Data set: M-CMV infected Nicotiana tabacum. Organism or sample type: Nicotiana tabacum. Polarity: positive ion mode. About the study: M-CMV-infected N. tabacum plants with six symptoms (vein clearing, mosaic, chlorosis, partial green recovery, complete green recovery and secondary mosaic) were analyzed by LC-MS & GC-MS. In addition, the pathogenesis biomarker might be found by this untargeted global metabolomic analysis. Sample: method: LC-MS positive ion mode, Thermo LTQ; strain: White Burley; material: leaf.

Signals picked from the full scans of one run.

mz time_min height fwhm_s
428.4 3.97 1.9e4 3
421.2 3.97 1.7e4 3
448.2 3.97 1.6e4 4
472.9 3.97 1.6e4 3
334.3 3.97 1.6e4 4
407.3 3.97 1.5e4 7
338.4 3.97 2.7e4 2
489.5 3.97 1.8e4 3
502.5 3.97 1.7e4 4
838.2 3.97 1.6e4 3
759.8 3.98 1.8e4 7
497.2 3.98 1.5e4 3
318.2 3.99 7.7e4 2
321.1 3.99 7.1e4 2
303.3 3.99 6.2e4 3
627.2 3.99 5.7e4 3
604.2 3.99 4.9e4 2
326.3 3.99 4.0e4 2
463.5 3.99 2.8e4 5
602.1 3.99 2.1e4 3
473.7 3.99 2.0e4 9
401.3 3.99 1.7e4 4
626.1 4.00 6.8e4 2
625.1 4.00 5.9e4 2
300.3 4.00 5.8e4 2
262.1 4.00 4.4e4 2
624.5 4.00 2.5e4 6
527.5 4.00 2.3e4 5
528.1 4.00 1.9e4 3
317.3 4.00 3.9e4 2
115.1 4.00 2.7e4 34
323.2 4.00 2.7e4 3
394.4 4.00 2.1e4 3
289.7 4.00 1.6e4 3
620.1 4.01 1.6e4 2
221.3 4.02 8.2e4 2
169.1 4.02 4.4e4 36
522.4 4.02 1.9e4 3
86.3 4.02 3.7e4 15
846.6 4.02 2.4e4 2
313.2 4.02 2.1e4 2
454.4 4.02 1.9e4 9
225.1 4.03 6.7e4 2
308.2 4.03 3.9e4 2
247.2 4.03 3.2e4 4
226.2 4.03 2.9e4 2
147.1 4.03 2.8e4 36
346.2 4.03 2.5e4 2
340.3 4.04 1.9e4 11
459.2 4.05 5.0e4 2
475.8 4.05 4.4e4 2
481.5 4.05 3.9e4 3
251.2 4.05 2.1e4 2
519.4 4.05 1.8e4 8
85.0 4.06 2.6e4 60
468.5 4.06 1.9e4 3
264.2 4.06 1.8e4 4
413.3 4.06 1.7e4 11
823.3 4.06 8.0e4 3
278.5 4.06 5.6e4 5
845.6 4.06 2.3e4 3
245.5 4.06 2.2e4 3
762.5 4.06 1.8e4 5
879.4 4.06 1.6e4 3
192.1 4.07 3.6e4 3
524.5 4.07 3.0e4 2
292.3 4.07 2.7e4 4
523.4 4.07 2.7e4 5
325.4 4.07 2.2e4 2
534.0 4.07 1.8e4 6
327.5 4.07 1.7e4 3
956.7 4.07 1.6e4 9
399.3 4.07 1.5e4 4
308.2 4.08 4.5e4 2
981.8 4.08 2.3e4 3
242.1 4.08 1.9e4 4
507.4 4.08 1.8e4 6
179.2 4.08 1.8e4 15
127.1 4.08 1.7e4 12
392.2 4.09 3.5e4 3
266.3 4.09 3.1e4 2
500.0 4.09 2.9e4 3
283.3 4.09 2.4e4 6
277.5 4.09 2.0e4 6
295.8 4.10 5.3e4 2
130.1 4.10 2.3e4 8
498.2 4.10 1.8e4 3
473.4 4.10 1.6e4 9
101.0 4.10 2.2e4 44
482.7 4.10 1.9e4 3
506.8 4.10 1.8e4 4
146.1 4.10 1.8e4 12
491.4 4.10 1.5e4 6
838.5 4.11 4.4e4 3
843.4 4.12 6.2e4 2
227.1 4.12 4.8e4 2
837.1 4.12 3.6e4 3
464.2 4.12 2.3e4 3
268.2 4.12 2.6e4 3
838.8 4.12 1.7e4 5
